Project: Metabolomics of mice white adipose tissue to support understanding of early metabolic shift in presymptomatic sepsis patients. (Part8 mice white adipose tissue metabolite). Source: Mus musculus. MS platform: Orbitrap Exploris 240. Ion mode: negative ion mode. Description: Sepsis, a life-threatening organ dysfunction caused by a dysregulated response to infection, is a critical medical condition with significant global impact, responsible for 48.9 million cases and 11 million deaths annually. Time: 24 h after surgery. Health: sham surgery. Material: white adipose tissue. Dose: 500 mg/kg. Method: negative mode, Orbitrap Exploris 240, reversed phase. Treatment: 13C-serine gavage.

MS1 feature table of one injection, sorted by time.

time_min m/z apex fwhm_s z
11.97 102.934 8.2e4 9 -
11.98 199.887 5.5e4 111 -
11.98 515.823 5.2e4 95 -
12.01 654.806 5.1e4 53 -
12.08 102.949 4.0e5 118 -
12.14 223.901 1.2e5 23 -
12.15 219.950 9.5e4 6 -
12.17 462.878 7.5e4 14 -
12.17 288.936 5.3e4 65 -
12.19 102.934 7.5e4 7 -
12.20 606.040 6.9e4 4 -
12.26 283.856 5.9e4 39 -
12.26 747.692 5.1e4 18 -
12.27 123.902 2.6e5 279 -
12.31 219.951 1.0e5 14 -
12.34 223.901 1.2e5 20 -
12.35 102.934 7.6e4 7 -
12.40 464.164 1.1e5 7 -
12.42 474.193 8.6e4 8 1
12.43 466.161 5.3e4 5 -
12.44 200.859 1.1e5 3 -
12.44 454.135 6.7e4 7 -
12.44 241.914 6.0e4 26 -
12.44 147.947 5.4e4 73 -
12.47 327.831 5.5e4 58 -
12.48 102.934 7.8e4 7 -
12.54 219.951 1.3e5 17 -
12.54 390.873 5.2e4 30 -
12.59 171.886 5.1e4 57 -
12.64 102.934 6.6e4 5 -
12.66 657.749 5.2e4 69 -
12.76 219.951 1.2e5 6 -
12.78 410.812 5.2e4 166 -
12.80 223.901 1.1e5 12 -
12.80 219.951 1.0e5 6 -
12.82 102.934 7.8e4 5 -
12.90 149.004 5.2e4 104 -
12.91 219.950 1.3e5 5 -
12.94 199.887 5.4e4 16 -
12.97 223.902 1.4e5 28 -
